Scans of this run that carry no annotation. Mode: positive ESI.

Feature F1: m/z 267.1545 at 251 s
83.0883 ... 100% / 131.0702 ... 53% / 149.1005 ... 66% / 151.1139 ... 59% / 189.0950 ... 91% / 192.0893 ... 84% / 210.0751 ... 70% / 225.0236 ... 56% / 265.0906 ... 98% / 265.2526 ... 56%

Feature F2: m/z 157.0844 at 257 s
93.0740 ... 92% / 105.0361 ... 56% / 154.1368 ... 100%

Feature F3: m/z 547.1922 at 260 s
233.0771 ... 14% / 337.1053 ... 100% / 338.0599 ... 4% / 338.1090 ... 13% / 339.1199 ... 4%

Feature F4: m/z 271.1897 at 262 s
92.0550 ... 17% / 105.0356 ... 18% / 141.1682 ... 17% / 161.0952 ... 11% / 211.1027 ... 25% / 230.2149 ... 13% / 233.0737 ... 17% / 255.0355 ... 8% / 266.0895 ... 14% / 271.1874 ... 100%

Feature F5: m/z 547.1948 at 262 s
233.0778 ... 16% / 234.0843 ... 3% / 337.1055 ... 100% / 338.1045 ... 17% / 339.1033 ... 2%

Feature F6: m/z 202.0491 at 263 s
87.0366 ... 15% / 117.0828 ... 17% / 121.0835 ... 25% / 202.0482 ... 100%

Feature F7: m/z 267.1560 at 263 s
83.0835 ... 20% / 111.9462 ... 17% / 115.1151 ... 22% / 169.1513 ... 14% / 182.1551 ... 26% / 207.0606 ... 20% / 231.1313 ... 14% / 249.0533 ... 18% / 249.2057 ... 14% / 267.1547 ... 100%

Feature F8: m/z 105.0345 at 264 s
105.0364 ... 100%

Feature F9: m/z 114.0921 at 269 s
113.0594 ... 5% / 113.0908 ... 3% / 113.9668 ... 17% / 114.0673 ... 24% / 114.0933 ... 100%

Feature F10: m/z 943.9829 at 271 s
139.0762 ... 13% / 141.0529 ... 23% / 195.1718 ... 15% / 229.0268 ... 18% / 233.0766 ... 13% / 239.1087 ... 13% / 337.0969 ... 18% / 432.6834 ... 16% / 494.1211 ... 13% / 943.9738 ... 100%

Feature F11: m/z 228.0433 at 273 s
105.0296 ... 31% / 149.0575 ... 57% / 151.0637 ... 15% / 171.1210 ... 18% / 201.1156 ... 17% / 209.1886 ... 16% / 211.0700 ... 19% / 211.0984 ... 16% / 212.1044 ... 17% / 228.0439 ... 100%

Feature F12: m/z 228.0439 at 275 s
85.0688 ... 15% / 105.0320 ... 17% / 149.0610 ... 17% / 171.1347 ... 14% / 186.9693 ... 10% / 191.0938 ... 11% / 209.2002 ... 10% / 211.0900 ... 26% / 211.1176 ... 11% / 228.0422 ... 100%

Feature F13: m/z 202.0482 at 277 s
174.0556 ... 10% / 178.9671 ... 12% / 180.0079 ... 18% / 183.0972 ... 26% / 202.0460 ... 100%

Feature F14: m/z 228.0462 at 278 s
105.0408 ... 17% / 129.0927 ... 9% / 133.0947 ... 11% / 147.1170 ... 15% / 149.0424 ... 45% / 149.0578 ... 32% / 176.9796 ... 16% / 209.1074 ... 12% / 211.1025 ... 43% / 228.0459 ... 100%

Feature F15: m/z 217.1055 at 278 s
105.0356 ... 50% / 134.8849 ... 15% / 160.9887 ... 5% / 175.0764 ... 20% / 181.1626 ... 10% / 197.0017 ... 33% / 204.0934 ... 38% / 215.0179 ... 22% / 217.1057 ... 100%

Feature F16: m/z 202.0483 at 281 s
87.0016 ... 17% / 97.9900 ... 8% / 99.0447 ... 9% / 107.0729 ... 12% / 139.1530 ... 10% / 142.0355 ... 12% / 164.0262 ... 12% / 196.9918 ... 15% / 202.0481 ... 100%

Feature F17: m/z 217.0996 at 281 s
105.0341 ... 100% / 147.1250 ... 57% / 177.1373 ... 37% / 179.9982 ... 26% / 215.0292 ... 87%

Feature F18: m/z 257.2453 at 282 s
85.1070 ... 23% / 105.0354 ... 22% / 129.0368 ... 24% / 163.0702 ... 20% / 188.1005 ... 17% / 200.1754 ... 25% / 209.0430 ... 24% / 238.2266 ... 16% / 240.9406 ... 30% / 257.2437 ... 100%

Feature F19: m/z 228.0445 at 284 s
105.0332 ... 11% / 109.1043 ... 9% / 112.0540 ... 13% / 123.0484 ... 11% / 133.0910 ... 10% / 149.0573 ... 19% / 149.1267 ... 9% / 175.1336 ... 8% / 211.0885 ... 19% / 228.0439 ... 100%

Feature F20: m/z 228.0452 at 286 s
93.0673 ... 12% / 111.0810 ... 11% / 149.0255 ... 9% / 149.0640 ... 64% / 165.1666 ... 9% / 173.1211 ... 12% / 191.0917 ... 10% / 211.0526 ... 10% / 211.0786 ... 38% / 228.0487 ... 100%

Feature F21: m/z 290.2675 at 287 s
107.0779 ... 22% / 153.0890 ... 14% / 222.1061 ... 25% / 231.1279 ... 17% / 233.0802 ... 42% / 234.0621 ... 20% / 242.2496 ... 35% / 245.0583 ... 18% / 247.2522 ... 16% / 290.2708 ... 100%

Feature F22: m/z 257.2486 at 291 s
83.0893 ... 24% / 95.0491 ... 16% / 158.9248 ... 20% / 163.0782 ... 19% / 165.0879 ... 26% / 235.0457 ... 28% / 239.1269 ... 22% / 240.7574 ... 10% / 257.2486 ... 100%

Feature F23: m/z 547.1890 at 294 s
233.0451 ... 3% / 233.0780 ... 13% / 234.0782 ... 4% / 337.0382 ... 6% / 337.1039 ... 100% / 338.1095 ... 18% / 339.1210 ... 4%

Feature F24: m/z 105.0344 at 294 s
104.0692 ... 8% / 104.1081 ... 14% / 105.0057 ... 13% / 105.0344 ... 100% / 105.0668 ... 15%

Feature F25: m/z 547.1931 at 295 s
233.0728 ... 13% / 261.0310 ... 2% / 337.1034 ... 100% / 338.1039 ... 16% / 339.1046 ... 2% / 365.1037 ... 2%

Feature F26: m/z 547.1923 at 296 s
233.0810 ... 15% / 337.0129 ... 2% / 337.1022 ... 100% / 338.0636 ... 5% / 338.1053 ... 20% / 339.1003 ... 4%

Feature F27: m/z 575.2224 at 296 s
233.0810 ... 9% / 261.1069 ... 46% / 337.0407 ... 8% / 337.1051 ... 81% / 338.1054 ... 27% / 365.0508 ... 5% / 365.1320 ... 100% / 366.0886 ... 6% / 366.1353 ... 33% / 367.1260 ... 6%

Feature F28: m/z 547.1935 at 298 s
233.0793 ... 14% / 337.0198 ... 9% / 337.1002 ... 100% / 338.1097 ... 25% / 339.0939 ... 3% / 339.1165 ... 3%

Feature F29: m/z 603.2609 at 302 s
243.1091 ... 9% / 259.2051 ... 9% / 261.0882 ... 8% / 261.1083 ... 18% / 276.0850 ... 9% / 337.1078 ... 15% / 338.0981 ... 10% / 365.1363 ... 100% / 366.1227 ... 12% / 366.1442 ... 12%

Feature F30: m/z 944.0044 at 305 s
254.8215 ... 12% / 256.8140 ... 11% / 260.9741 ... 14% / 337.0743 ... 14% / 337.1025 ... 14% / 737.0933 ... 12% / 831.3921 ... 11% / 903.9500 ... 12% / 930.1824 ... 13% / 943.9941 ... 100%

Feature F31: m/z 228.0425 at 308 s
100.9948 ... 23% / 121.0251 ... 10% / 149.0611 ... 31% / 158.0565 ... 14% / 163.9426 ... 12% / 169.1593 ... 11% / 209.0672 ... 16% / 209.1403 ... 10% / 211.0967 ... 11% / 228.0406 ... 100%

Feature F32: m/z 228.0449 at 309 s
99.0410 ... 13% / 135.1109 ... 14% / 149.0609 ... 50% / 151.0683 ... 15% / 171.1079 ... 14% / 171.1514 ... 17% / 193.1147 ... 15% / 211.0820 ... 35% / 212.1044 ... 15% / 228.0462 ... 100%

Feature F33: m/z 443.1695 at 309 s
163.0766 ... 7% / 179.0681 ... 6% / 232.9562 ... 6% / 232.9940 ... 6% / 233.0783 ... 100% / 234.0698 ... 8% / 261.1245 ... 9% / 285.1116 ... 6% / 293.0450 ... 9% / 366.1395 ... 7%

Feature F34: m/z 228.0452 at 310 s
91.0546 ... 21% / 97.0590 ... 16% / 149.0537 ... 27% / 169.1217 ... 10% / 191.1840 ... 10% / 209.1293 ... 11% / 209.1531 ... 7% / 211.1011 ... 21% / 212.0945 ... 11% / 228.0436 ... 100%

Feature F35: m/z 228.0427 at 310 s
77.0411 ... 15% / 105.0314 ... 8% / 121.1059 ... 14% / 123.0516 ... 10% / 129.0776 ... 10% / 149.0498 ... 15% / 167.1489 ... 9% / 211.0850 ... 32% / 212.0982 ... 12% / 228.0399 ... 100%

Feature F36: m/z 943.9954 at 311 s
179.0567 ... 13% / 233.0695 ... 17% / 245.0667 ... 13% / 265.2448 ... 14% / 269.1266 ... 13% / 337.1062 ... 20% / 381.1907 ... 14% / 592.9477 ... 19% / 628.7934 ... 20% / 943.9890 ... 100%

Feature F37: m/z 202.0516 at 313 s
87.0289 ... 15% / 97.0977 ... 17% / 167.1046 ... 12% / 183.1372 ... 13% / 192.9567 ... 15% / 199.0709 ... 12% / 199.2551 ... 8% / 202.0517 ... 100%

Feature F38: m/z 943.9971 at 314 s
99.0808 ... 15% / 131.0897 ... 21% / 233.0812 ... 40% / 337.1007 ... 28% / 355.2057 ... 16% / 366.1143 ... 19% / 396.9518 ... 13% / 414.2552 ... 16% / 732.0039 ... 18% / 944.0035 ... 100%

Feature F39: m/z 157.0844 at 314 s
85.0289 ... 74% / 111.1210 ... 16% / 139.0606 ... 100%

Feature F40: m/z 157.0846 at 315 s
111.0840 ... 18% / 157.0834 ... 100%

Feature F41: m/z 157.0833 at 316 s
102.9604 ... 18% / 141.0843 ... 4% / 157.0856 ... 100%

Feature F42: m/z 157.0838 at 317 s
97.0684 ... 13% / 111.0817 ... 10% / 137.0610 ... 7% / 139.0726 ... 7% / 157.0828 ... 100%

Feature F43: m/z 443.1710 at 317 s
124.1264 ... 12% / 179.0669 ... 19% / 231.1021 ... 11% / 233.0809 ... 100% / 234.0751 ... 20% / 267.0149 ... 13% / 389.1082 ... 15% / 418.0856 ... 18% / 441.2083 ... 24% / 441.3009 ... 14%

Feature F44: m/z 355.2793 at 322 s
80.9524 ... 38% / 117.0439 ... 26% / 177.0879 ... 26% / 247.0634 ... 25% / 313.1768 ... 36% / 325.1420 ... 23% / 331.2686 ... 34% / 331.3035 ... 100% / 332.3084 ... 30% / 350.3113 ... 31%

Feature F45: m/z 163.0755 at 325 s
105.0358 ... 32% / 106.0285 ... 8% / 163.0781 ... 100%

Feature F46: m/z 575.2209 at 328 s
233.0773 ... 6% / 261.1055 ... 28% / 262.1121 ... 12% / 263.1277 ... 9% / 285.0643 ... 5% / 337.1001 ... 98% / 338.1122 ... 20% / 365.0614 ... 5% / 365.1385 ... 100% / 366.1359 ... 22%

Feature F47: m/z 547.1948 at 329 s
233.0807 ... 11% / 337.1026 ... 100% / 338.0348 ... 2% / 338.0552 ... 2% / 338.1111 ... 27% / 339.1158 ... 5% / 365.1273 ... 2%

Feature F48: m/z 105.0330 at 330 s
77.0443 ... 22% / 105.0339 ... 100%

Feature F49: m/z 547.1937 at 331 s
230.1515 ... 3% / 233.0801 ... 16% / 234.0910 ... 2% / 337.0173 ... 4% / 337.1062 ... 100% / 338.1043 ... 15%

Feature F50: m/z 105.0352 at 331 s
104.8047 ... 14% / 105.0147 ... 4% / 105.0356 ... 100% / 105.0711 ... 19%

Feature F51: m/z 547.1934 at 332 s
233.0768 ... 17% / 234.0775 ... 2% / 337.0211 ... 6% / 337.1041 ... 100% / 338.1035 ... 28% / 339.0882 ... 2% / 339.1147 ... 5%

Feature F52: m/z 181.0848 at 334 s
140.0770 ... 15% / 141.9580 ... 25% / 158.1522 ... 6% / 158.9672 ... 25% / 165.1120 ... 17% / 181.0818 ... 100%

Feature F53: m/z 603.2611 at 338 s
251.0287 ... 8% / 261.1050 ... 38% / 319.1585 ... 8% / 337.0999 ... 15% / 364.9947 ... 9% / 365.0760 ... 9% / 365.1364 ... 100% / 366.0582 ... 7% / 366.1274 ... 20% / 366.1596 ... 17%

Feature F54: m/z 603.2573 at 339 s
261.0942 ... 9% / 261.1187 ... 13% / 316.7643 ... 9% / 337.1142 ... 20% / 338.1126 ... 13% / 365.1379 ... 100% / 366.0528 ... 10% / 366.1384 ... 27% / 367.1566 ... 10% / 421.2204 ... 12%

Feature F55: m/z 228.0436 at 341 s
83.0470 ... 15% / 149.0405 ... 3% / 149.0588 ... 16% / 150.0679 ... 14% / 165.1483 ... 9% / 172.9501 ... 4% / 209.1406 ... 11% / 210.1445 ... 11% / 211.0972 ... 17% / 228.0443 ... 100%

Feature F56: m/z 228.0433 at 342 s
149.0540 ... 2% / 211.0921 ... 19% / 211.1275 ... 3% / 228.0437 ... 100%

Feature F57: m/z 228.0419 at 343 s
144.9346 ... 46% / 149.0300 ... 41% / 149.0570 ... 77% / 171.1382 ... 32% / 175.9501 ... 31% / 200.0369 ... 50% / 211.0721 ... 36% / 211.1002 ... 100% / 212.0656 ... 66% / 223.2123 ... 18%

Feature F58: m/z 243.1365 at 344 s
103.0772 ... 52% / 128.0545 ... 39% / 156.1476 ... 49% / 203.0306 ... 100% / 207.1288 ... 37% / 212.9844 ... 24% / 214.0437 ... 47%

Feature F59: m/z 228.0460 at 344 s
99.0451 ... 13% / 105.0366 ... 12% / 112.0512 ... 13% / 149.0611 ... 32% / 150.0553 ... 12% / 165.0566 ... 11% / 191.1780 ... 10% / 209.1608 ... 8% / 211.0951 ... 31% / 228.0433 ... 100%

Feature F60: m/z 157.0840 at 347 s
111.0742 ... 100% / 121.0998 ... 68% / 139.1153 ... 88%

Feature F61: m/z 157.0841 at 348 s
156.9925 ... 12% / 157.0580 ... 28% / 157.0853 ... 100% / 157.1126 ... 11% / 157.1787 ... 4%

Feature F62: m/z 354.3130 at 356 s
89.0436 ... 18% / 95.0210 ... 25% / 118.0757 ... 23% / 123.1206 ... 23% / 205.1558 ... 18% / 240.0632 ... 22% / 296.2839 ... 20% / 331.3000 ... 100% / 332.3085 ... 27% / 336.2017 ... 19%

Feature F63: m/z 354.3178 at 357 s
105.0365 ... 52% / 251.2106 ... 39% / 279.1666 ... 53% / 296.3008 ... 35% / 313.0700 ... 46% / 313.2968 ... 52% / 331.2533 ... 37% / 331.2866 ... 66% / 331.9257 ... 30% / 354.3177 ... 100%

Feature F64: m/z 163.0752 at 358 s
105.0298 ... 34% / 163.0773 ... 100%

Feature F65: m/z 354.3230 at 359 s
102.0358 ... 19% / 131.0794 ... 19% / 145.1080 ... 24% / 233.0757 ... 20% / 296.2883 ... 18% / 313.2878 ... 29% / 324.7887 ... 18% / 331.3065 ... 100% / 332.3073 ... 19% / 335.1734 ... 26%

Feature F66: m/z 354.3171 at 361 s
139.1428 ... 12% / 175.9831 ... 12% / 191.1096 ... 13% / 219.0913 ... 14% / 313.2857 ... 23% / 314.2841 ... 13% / 331.2164 ... 27% / 331.2919 ... 30% / 332.3149 ... 16% / 354.3207 ... 100%

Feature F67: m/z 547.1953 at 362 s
233.0761 ... 12% / 234.0826 ... 2% / 337.0040 ... 2% / 337.0447 ... 7% / 337.1042 ... 100% / 338.1097 ... 15% / 339.1188 ... 4%

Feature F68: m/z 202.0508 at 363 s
201.0736 ... 12% / 201.1015 ... 10% / 202.0477 ... 100% / 202.2028 ... 10%

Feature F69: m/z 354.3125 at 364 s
117.0741 ... 29% / 131.0579 ... 26% / 291.8438 ... 27% / 296.2901 ... 39% / 313.2976 ... 30% / 329.1266 ... 25% / 331.3027 ... 100% / 332.2444 ... 25% / 332.2784 ... 27% / 337.1638 ... 33%

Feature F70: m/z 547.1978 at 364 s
233.0245 ... 2% / 233.0768 ... 14% / 234.0795 ... 4% / 269.1047 ... 3% / 279.0854 ... 2% / 315.9163 ... 2% / 337.1035 ... 100% / 338.1090 ... 25% / 339.1144 ... 12% / 340.0980 ... 2%

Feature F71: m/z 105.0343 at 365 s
105.0007 ... 22% / 105.0365 ... 100%

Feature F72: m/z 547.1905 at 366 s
173.0406 ... 6% / 233.0772 ... 14% / 337.1072 ... 100% / 338.0987 ... 11% / 339.0877 ... 2% / 532.3388 ... 2%

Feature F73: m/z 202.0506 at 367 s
109.1057 ... 12% / 109.9223 ... 14% / 167.1069 ... 15% / 183.1846 ... 10% / 202.0479 ... 100%

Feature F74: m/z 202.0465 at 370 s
137.1351 ... 12% / 163.0164 ... 15% / 202.0442 ... 100%

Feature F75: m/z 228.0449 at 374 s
85.1041 ... 2% / 126.0656 ... 4% / 149.0665 ... 14% / 193.1649 ... 7% / 211.0987 ... 7% / 228.0466 ... 100%

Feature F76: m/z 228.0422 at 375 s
105.0322 ... 7% / 118.0489 ... 11% / 149.0142 ... 11% / 149.0614 ... 7% / 181.0610 ... 8% / 186.9461 ... 11% / 209.1852 ... 9% / 211.0955 ... 24% / 211.1318 ... 8% / 228.0421 ... 100%

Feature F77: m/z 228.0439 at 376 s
95.0496 ... 6% / 111.0428 ... 9% / 114.0745 ... 6% / 149.0611 ... 24% / 173.0961 ... 6% / 209.0892 ... 8% / 211.0384 ... 9% / 211.0997 ... 13% / 212.0922 ... 7% / 228.0409 ... 100%

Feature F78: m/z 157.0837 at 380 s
83.0798 ... 11% / 110.0107 ... 11% / 157.0857 ... 100%

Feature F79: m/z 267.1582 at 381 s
89.0501 ... 25% / 165.1137 ... 17% / 179.0029 ... 9% / 194.9866 ... 15% / 226.0434 ... 12% / 267.1559 ... 100%

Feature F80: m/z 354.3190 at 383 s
164.0796 ... 11% / 222.0561 ... 9% / 255.1723 ... 12% / 255.1951 ... 10% / 257.2375 ... 9% / 295.2845 ... 10% / 313.2851 ... 20% / 331.2085 ... 14% / 331.2948 ... 100% / 332.3082 ... 33%

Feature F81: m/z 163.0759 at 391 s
105.0329 ... 19% / 163.0754 ... 100%

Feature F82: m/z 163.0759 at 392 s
105.0325 ... 22% / 106.0431 ... 8% / 154.9327 ... 7% / 163.0777 ... 100%

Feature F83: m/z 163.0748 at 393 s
105.0315 ... 39% / 106.0346 ... 56% / 163.0730 ... 100%

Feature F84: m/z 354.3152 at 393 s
113.0852 ... 18% / 245.2119 ... 15% / 313.2655 ... 28% / 314.2779 ... 16% / 331.2147 ... 19% / 331.2533 ... 23% / 331.3009 ... 100% / 332.2969 ... 44% / 349.2821 ... 21% / 349.3203 ... 16%

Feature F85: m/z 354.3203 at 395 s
94.9832 ... 13% / 95.0207 ... 14% / 99.0575 ... 12% / 111.1190 ... 10% / 139.1424 ... 10% / 313.2922 ... 24% / 331.2322 ... 13% / 331.2946 ... 76% / 332.3008 ... 45% / 354.3173 ... 100%

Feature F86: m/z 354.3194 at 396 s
95.0138 ... 25% / 99.0645 ... 40% / 100.0760 ... 20% / 111.0663 ... 23% / 207.1450 ... 21% / 252.2859 ... 25% / 297.2434 ... 18% / 313.3014 ... 26% / 331.3033 ... 100% / 332.3026 ... 59%

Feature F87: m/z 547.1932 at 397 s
213.1534 ... 2% / 233.0346 ... 4% / 233.0778 ... 14% / 234.0833 ... 3% / 319.2428 ... 2% / 337.0262 ... 4% / 337.1036 ... 100% / 338.0515 ... 2% / 338.1074 ... 19% / 377.1578 ... 3%

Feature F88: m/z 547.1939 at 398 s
233.0826 ... 13% / 235.0403 ... 3% / 267.1145 ... 3% / 336.9972 ... 4% / 337.1014 ... 100% / 338.1047 ... 19% / 339.0953 ... 4% / 365.1463 ... 3% / 377.2244 ... 3% / 471.3239 ... 3%

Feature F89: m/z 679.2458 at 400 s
337.0490 ... 3% / 337.1040 ... 48% / 338.1076 ... 10% / 339.1123 ... 3% / 365.1342 ... 100% / 366.1409 ... 18% / 367.1482 ... 4%

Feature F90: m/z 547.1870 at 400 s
218.9776 ... 2% / 233.0766 ... 16% / 261.1117 ... 4% / 263.1231 ... 2% / 337.1033 ... 100% / 338.0580 ... 2% / 338.1160 ... 21% / 339.1077 ... 6%

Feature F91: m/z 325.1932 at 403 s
91.0246 ... 27% / 93.0699 ... 24% / 187.1471 ... 22% / 257.2366 ... 23% / 265.1332 ... 20% / 268.2556 ... 17% / 285.2820 ... 100% / 303.2567 ... 30% / 310.2961 ... 16% / 319.1480 ... 31%

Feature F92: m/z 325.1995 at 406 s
173.9931 ... 24% / 194.9714 ... 4% / 265.2569 ... 23% / 277.8380 ... 15% / 285.2820 ... 27% / 323.3368 ... 21% / 325.2030 ... 100%

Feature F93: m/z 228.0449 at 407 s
149.0601 ... 17% / 181.9568 ... 11% / 187.1356 ... 5% / 192.0971 ... 6% / 193.1197 ... 7% / 209.1608 ... 7% / 211.1031 ... 18% / 211.1404 ... 13% / 212.1053 ... 7% / 228.0484 ... 100%

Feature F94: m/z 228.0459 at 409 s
105.0347 ... 7% / 113.1358 ... 5% / 149.0711 ... 13% / 167.1510 ... 2% / 195.0625 ... 7% / 210.1540 ... 11% / 211.1174 ... 2% / 228.0470 ... 100%

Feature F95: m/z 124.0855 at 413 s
123.0886 ... 8% / 124.0894 ... 100%

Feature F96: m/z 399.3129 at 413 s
101.0525 ... 35% / 169.0159 ... 38% / 298.0779 ... 43% / 337.1086 ... 100% / 337.1986 ... 18% / 338.1060 ... 38% / 339.2106 ... 15% / 341.2744 ... 40% / 352.1902 ... 35%

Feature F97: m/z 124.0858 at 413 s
105.0348 ... 6% / 124.0860 ... 100%

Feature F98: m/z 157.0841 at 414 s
157.0724 ... 100% / 157.0864 ... 79% / 157.1595 ... 5% / 157.2347 ... 10%

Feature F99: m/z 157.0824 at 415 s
157.0481 ... 30% / 157.0867 ... 100%

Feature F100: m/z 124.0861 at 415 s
97.0763 ... 19% / 124.0892 ... 100%

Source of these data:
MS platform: maXis
Study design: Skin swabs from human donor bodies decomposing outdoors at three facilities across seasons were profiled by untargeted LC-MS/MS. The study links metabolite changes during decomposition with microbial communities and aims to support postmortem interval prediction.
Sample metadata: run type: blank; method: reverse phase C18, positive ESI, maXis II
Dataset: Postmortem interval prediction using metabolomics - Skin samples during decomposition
